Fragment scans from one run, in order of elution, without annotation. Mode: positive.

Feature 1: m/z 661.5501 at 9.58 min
mz=293.208, rel=10.2
mz=661.550, rel=100.0

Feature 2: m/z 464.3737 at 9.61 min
mz=74.098, rel=100.0
mz=102.134, rel=4.7
mz=149.017, rel=33.9
mz=149.046, rel=5.7
mz=341.025, rel=17.1
mz=343.010, rel=8.6
mz=429.091, rel=28.8
mz=431.088, rel=19.2

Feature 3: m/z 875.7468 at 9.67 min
mz=59.062, rel=2.3
mz=102.130, rel=9.9
mz=103.128, rel=0.6
mz=184.069, rel=1.1
mz=184.079, rel=2.2
mz=446.356, rel=0.6
mz=447.356, rel=0.8
mz=491.416, rel=1.3
mz=493.412, rel=0.9
mz=522.495, rel=1.8
mz=690.656, rel=3.6
mz=788.621, rel=14.5
mz=843.724, rel=0.6
mz=857.742, rel=1.1
mz=858.565, rel=2.3
mz=858.749, rel=1.7
mz=875.743, rel=100.0

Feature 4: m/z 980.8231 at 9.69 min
mz=291.232, rel=9.3
mz=347.259, rel=2.2
mz=355.070, rel=1.1
mz=429.090, rel=1.4
mz=503.110, rel=1.0
mz=655.492, rel=12.7
mz=963.727, rel=100.0

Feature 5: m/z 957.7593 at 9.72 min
mz=59.065, rel=15.1
mz=88.115, rel=9.4
mz=89.117, rel=4.2
mz=445.362, rel=5.6
mz=519.441, rel=16.1
mz=597.497, rel=4.3
mz=599.507, rel=4.3
mz=651.528, rel=4.5
mz=652.535, rel=6.8
mz=655.475, rel=9.0
mz=657.507, rel=4.5
mz=796.647, rel=14.9
mz=837.599, rel=5.1
mz=872.672, rel=25.5
mz=872.705, rel=7.8
mz=897.603, rel=30.9
mz=897.645, rel=100.0
mz=897.684, rel=30.4
mz=940.759, rel=24.3

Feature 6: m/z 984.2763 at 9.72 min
mz=147.064, rel=2.1
mz=223.076, rel=3.5
mz=281.059, rel=2.8
mz=355.073, rel=2.6
mz=428.361, rel=4.9
mz=429.088, rel=4.2
mz=429.360, rel=2.1
mz=429.379, rel=3.2
mz=430.366, rel=2.1
mz=430.395, rel=3.2
mz=431.080, rel=7.4
mz=445.362, rel=5.4
mz=445.375, rel=2.1
mz=488.383, rel=8.6
mz=504.103, rel=3.8
mz=898.739, rel=9.1
mz=923.708, rel=4.1
mz=966.630, rel=4.2
mz=966.728, rel=9.5
mz=966.777, rel=8.4
mz=967.227, rel=5.3
mz=984.275, rel=100.0

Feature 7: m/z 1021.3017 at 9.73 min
mz=102.130, rel=1.0
mz=1002.807, rel=6.4
mz=1002.845, rel=32.0
mz=1021.295, rel=100.0

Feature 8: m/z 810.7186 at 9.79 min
mz=88.113, rel=36.6
mz=184.073, rel=54.2
mz=521.455, rel=3.6
mz=523.470, rel=32.9
mz=537.452, rel=8.9
mz=539.465, rel=3.5
mz=549.486, rel=51.3
mz=551.501, rel=100.0
mz=565.481, rel=3.6
mz=579.531, rel=8.3
mz=793.690, rel=4.6

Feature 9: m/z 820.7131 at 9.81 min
mz=184.073, rel=4.5
mz=520.440, rel=3.1
mz=521.457, rel=3.8
mz=522.459, rel=5.6
mz=523.465, rel=5.1
mz=524.459, rel=3.7
mz=547.447, rel=3.7
mz=549.470, rel=4.9
mz=550.486, rel=4.1
mz=551.492, rel=4.8
mz=574.482, rel=3.4
mz=575.484, rel=4.2
mz=577.515, rel=4.3
mz=578.518, rel=3.6
mz=733.552, rel=2.7
mz=743.619, rel=5.7
mz=762.585, rel=3.0
mz=785.667, rel=2.5
mz=786.588, rel=3.5
mz=802.584, rel=4.9
mz=803.679, rel=19.8
mz=820.718, rel=100.0

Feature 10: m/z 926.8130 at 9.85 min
mz=60.081, rel=0.8
mz=88.112, rel=2.0
mz=100.116, rel=0.7
mz=102.129, rel=25.7
mz=430.379, rel=1.4
mz=431.392, rel=0.7
mz=575.502, rel=1.5
mz=577.523, rel=1.1
mz=589.500, rel=1.1
mz=601.519, rel=9.5
mz=603.541, rel=3.6
mz=614.520, rel=0.9
mz=646.475, rel=0.9
mz=891.852, rel=0.7
mz=895.745, rel=2.1
mz=909.659, rel=1.7
mz=909.709, rel=4.6
mz=909.733, rel=1.0
mz=912.735, rel=1.4
mz=923.742, rel=1.1
mz=923.812, rel=0.7
mz=926.803, rel=100.0

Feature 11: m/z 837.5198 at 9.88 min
mz=88.113, rel=4.6
mz=339.993, rel=2.3
mz=445.473, rel=2.4
mz=463.489, rel=6.6
mz=538.451, rel=0.6
mz=549.505, rel=4.2
mz=550.485, rel=3.3
mz=551.504, rel=2.4
mz=552.509, rel=1.5
mz=563.455, rel=0.9
mz=564.467, rel=2.7
mz=575.505, rel=3.0
mz=576.512, rel=1.2
mz=577.520, rel=14.7
mz=578.521, rel=9.7
mz=578.552, rel=0.6
mz=605.551, rel=2.2
mz=605.576, rel=0.6
mz=606.547, rel=1.2
mz=820.491, rel=1.5
mz=834.850, rel=1.6
mz=837.521, rel=100.0

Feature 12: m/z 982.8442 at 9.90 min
mz=88.113, rel=9.8
mz=102.128, rel=1.4
mz=291.224, rel=1.3
mz=292.240, rel=2.6
mz=429.371, rel=4.9
mz=444.383, rel=1.2
mz=445.370, rel=2.0
mz=487.410, rel=8.8
mz=503.383, rel=1.3
mz=657.503, rel=3.9
mz=823.649, rel=1.6
mz=823.696, rel=1.1
mz=824.663, rel=7.9
mz=824.695, rel=4.8
mz=899.708, rel=2.3
mz=900.698, rel=24.4
mz=924.710, rel=5.8
mz=935.737, rel=1.8
mz=950.811, rel=1.2
mz=965.725, rel=24.5
mz=965.849, rel=5.3
mz=982.833, rel=100.0

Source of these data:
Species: Homo sapiens
Sample: clinical group: metabolic syndrome; material: plasma; time: visit 1
Project: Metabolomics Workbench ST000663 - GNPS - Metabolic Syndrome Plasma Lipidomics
